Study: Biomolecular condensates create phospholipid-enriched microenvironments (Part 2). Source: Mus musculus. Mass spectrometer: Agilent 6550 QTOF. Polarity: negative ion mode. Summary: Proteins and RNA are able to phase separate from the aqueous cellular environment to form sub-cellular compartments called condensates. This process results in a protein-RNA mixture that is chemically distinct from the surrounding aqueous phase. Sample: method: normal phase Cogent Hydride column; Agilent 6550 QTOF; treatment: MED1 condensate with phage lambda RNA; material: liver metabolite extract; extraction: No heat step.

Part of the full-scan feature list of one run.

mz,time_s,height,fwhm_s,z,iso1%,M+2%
1044.933,13,2.8e3,10,-,-,-
1026.930,13,2.7e3,7,-,-,-
1094.929,17,2.7e3,9,-,-,-
228.940,21,2.9e3,24,-,-,-
1138.918,22,2.9e3,24,-,-,-
129.019,22,2.6e3,5,-,-,-
823.995,25,2.6e3,19,-,-,-
1188.915,26,2.3e3,20,-,-,-
1044.932,26,2.1e3,11,-,-,-
1038.925,28,2.1e3,11,-,-,-
888.935,29,2.4e3,10,-,-,-
1265.978,29,2.3e3,19,-,-,-
788.941,29,2.3e3,11,-,-,-
356.009,36,4.4e4,14,-,-,-
288.006,36,3.9e4,9,-,-,-
139.003,36,3.5e4,14,-,-,-
102.020,36,4.8e4,10,-,-,-
347.067,36,4.6e4,11,-,-,-
266.030,36,4.4e4,11,-,-,-
271.052,36,4.4e4,9,-,-,-
190.015,36,4.4e4,11,-,-,-
324.032,36,4.3e4,14,-,-,-
121.030,36,4.1e4,15,-,-,-
160.025,36,3.8e4,12,-,-,-
286.999,36,2.8e4,15,-,-,-
174.041,38,4.2e4,14,-,-,-
132.031,38,3.3e4,15,-,-,-
353.001,38,3.1e4,15,-,-,-
374.010,38,2.6e4,14,-,-,-
698.009,38,2.6e4,13,-,-,-
539.942,38,3.6e4,12,-,-,-
537.636,38,2.9e4,12,-,-,-
348.003,38,2.8e4,14,-,-,-
454.005,38,2.5e4,11,-,-,-
205.011,38,2.4e4,11,-,-,-
242.988,39,3.9e4,16,-,-,-
234.996,39,3.3e4,13,-,-,-
448.999,39,3.0e4,12,-,-,-
433.011,39,2.9e4,12,-,-,-
131.035,39,2.5e4,10,-,-,-
257.036,39,2.4e4,14,-,-,-
190.999,39,2.1e4,10,-,-,-
351.017,40,4.8e4,8,-,-,-
393.012,40,3.4e4,13,-,-,-
215.068,40,2.9e4,10,-,-,-
423.008,40,2.6e4,12,-,-,-
254.997,40,2.5e4,9,-,-,-
305.000,40,2.3e4,9,-,-,-
455.009,40,2.3e4,9,-,-,-
355.004,40,2.1e4,10,-,-,-
159.940,40,2.1e4,9,-,-,-
132.954,40,2.1e4,9,-,-,-
297.280,41,4.6e4,12,-,-,-
129.092,41,4.0e4,13,-,-,-
373.010,41,3.2e4,13,-,-,-
508.049,41,2.8e4,9,-,-,-
204.991,41,2.5e4,15,-,-,-
157.088,41,2.0e4,9,-,-,-
143.080,41,1.9e4,9,-,-,-
192.912,41,1.8e4,8,-,-,-
180.990,42,4.5e4,19,-,-,-
92.996,42,3.5e4,16,-,-,-
459.001,42,2.5e4,11,-,-,-
259.921,42,2.3e4,9,-,-,-
126.905,42,2.0e4,8,-,-,-
185.118,42,2.0e4,9,-,-,-
605.623,42,1.9e4,7,-,-,-
361.006,42,1.9e4,8,-,-,-
334.016,42,1.8e4,5,-,-,-
182.990,42,1.8e4,8,-,-,-
294.983,43,4.4e4,13,-,-,-
89.025,43,3.9e4,13,-,-,-
359.000,43,3.6e4,16,-,-,-
176.999,43,3.4e4,16,-,-,-
118.928,43,3.1e4,15,-,-,-
127.002,43,2.9e4,11,-,-,-
284.268,43,2.8e4,11,-,-,-
238.980,43,2.7e4,11,-,-,-
339.009,43,2.4e4,14,-,-,-
213.150,43,2.2e4,9,-,-,-
577.592,43,2.1e4,8,-,-,-
299.003,43,2.0e4,6,-,-,-
131.945,43,2.0e4,5,-,-,-
325.004,43,1.9e4,6,-,-,-
281.249,43,1.9e4,8,-,-,-
595.020,43,1.5e4,5,-,-,-
295.889,44,4.6e4,13,-,-,-
199.171,44,4.6e4,13,-,-,-
218.078,44,4.3e4,12,-,-,-
331.027,44,3.6e4,9,-,-,-
142.995,44,3.0e4,15,-,-,-
389.011,44,2.8e4,12,-,-,-
171.103,44,2.8e4,11,-,-,-
367.358,44,2.7e4,9,-,-,-
474.842,44,2.6e4,7,-,-,-
236.921,44,2.6e4,10,-,-,-
423.420,44,2.6e4,9,-,-,-
330.002,44,2.5e4,14,-,-,-
549.560,44,2.4e4,9,-,-,-
202.999,44,2.3e4,9,-,-,-
517.015,44,2.3e4,10,-,-,-
196.905,44,2.3e4,11,-,-,-
491.007,44,2.3e4,9,-,-,-
371.002,44,2.2e4,9,-,-,-
238.996,44,2.2e4,6,-,-,-
36.965,44,2.1e4,9,-,-,-
160.937,44,2.1e4,9,-,-,-
247.940,44,2.0e4,8,-,-,-
255.197,44,2.0e4,7,-,-,-
379.007,44,2.0e4,7,-,-,-
314.067,44,2.0e4,8,-,-,-
350.914,44,1.9e4,6,-,-,-
103.004,44,1.8e4,7,-,-,-
241.181,44,1.8e4,5,-,-,-
591.607,44,1.8e4,7,-,-,-
343.053,44,1.8e4,6,-,-,-
587.017,44,1.7e4,8,-,-,-
407.014,44,1.7e4,6,-,-,-
312.010,44,1.7e4,7,-,-,-
320.006,44,1.7e4,8,-,-,-
290.005,44,1.5e4,6,-,-,-
269.249,45,4.8e4,15,-,-,-
227.202,45,4.7e4,13,-,-,-
185.155,45,4.6e4,13,-,-,-
213.186,45,4.4e4,12,-,-,-
412.825,45,4.4e4,10,-,-,-
309.000,45,4.3e4,21,-,-,-
230.989,45,4.3e4,18,-,-,-
34.968,45,4.1e4,14,-,-,-
396.865,45,4.0e4,10,-,-,-
325.311,45,3.8e4,12,-,-,-
311.295,45,3.5e4,11,-,-,-
353.342,45,3.4e4,11,-,-,-
408.997,45,3.3e4,68,-,-,-
391.093,45,3.2e4,12,-,-,-
339.327,45,3.2e4,12,-,-,-
463.187,45,3.1e4,12,-,-,-
441.004,45,2.9e4,11,-,-,-
409.405,45,2.9e4,11,-,-,-
490.802,45,2.9e4,9,-,-,-
115.076,45,2.8e4,12,-,-,-
479.483,45,2.6e4,9,-,-,-
451.451,45,2.6e4,9,-,-,-
465.468,45,2.6e4,10,-,-,-
507.514,45,2.6e4,10,-,-,-
417.010,45,2.5e4,11,-,-,-
146.042,45,2.1e4,9,-,-,-
323.006,45,2.1e4,9,-,-,-
275.000,45,2.0e4,9,-,-,-
332.009,45,1.9e4,6,-,-,-
135.971,45,1.9e4,9,-,-,-
297.003,45,1.9e4,7,-,-,-
549.016,45,1.9e4,8,-,-,-
381.008,45,1.8e4,8,-,-,-
515.060,45,1.8e4,6,-,-,-
115.040,45,1.8e4,8,-,-,-
565.017,45,1.8e4,8,-,-,-
553.016,45,1.8e4,4,-,-,-
370.009,45,1.7e4,4,-,-,-
260.920,45,1.7e4,7,-,-,-
599.019,45,1.7e4,8,-,-,-
561.018,45,1.7e4,5,-,-,-
477.008,45,1.6e4,6,-,-,-
507.016,45,1.6e4,7,-,-,-
545.019,45,1.6e4,5,-,-,-
241.217,46,4.7e4,13,-,-,-
351.221,46,4.4e4,15,-,-,-
361.997,46,4.3e4,15,-,-,-
351.048,46,4.1e4,11,-,-,-
170.991,46,4.0e4,20,-,-,-
379.252,46,4.0e4,13,-,-,-
302.998,46,3.6e4,12,-,-,-
259.002,46,3.5e4,16,-,-,-
381.374,46,3.2e4,12,-,-,-
257.925,46,3.1e4,11,-,-,-
276.932,46,3.0e4,10,-,-,-
369.005,46,3.0e4,15,-,-,-
395.389,46,2.9e4,9,-,-,-
268.996,46,2.9e4,9,-,-,-
437.436,46,2.8e4,10,-,-,-
493.499,46,2.8e4,11,-,-,-
285.003,46,2.8e4,15,-,-,-
335.002,46,2.7e4,11,-,-,-
129.056,46,2.7e4,12,-,-,-
521.529,46,2.6e4,10,-,-,-
369.060,46,2.5e4,9,-,-,-
535.545,46,2.4e4,9,-,-,-
399.009,46,2.3e4,9,-,-,-
473.013,46,2.3e4,11,-,-,-
401.009,46,2.2e4,9,-,-,-
357.006,46,2.2e4,9,-,-,-
225.002,46,2.2e4,9,-,-,-
289.001,46,2.2e4,9,-,-,-
307.002,46,2.2e4,10,-,-,-
237.001,46,2.2e4,9,-,-,-
487.017,46,2.1e4,9,-,-,-
206.998,46,2.1e4,9,-,-,-
523.012,46,2.1e4,9,-,-,-
62.988,46,2.0e4,7,-,-,-
216.854,46,2.0e4,8,-,-,-
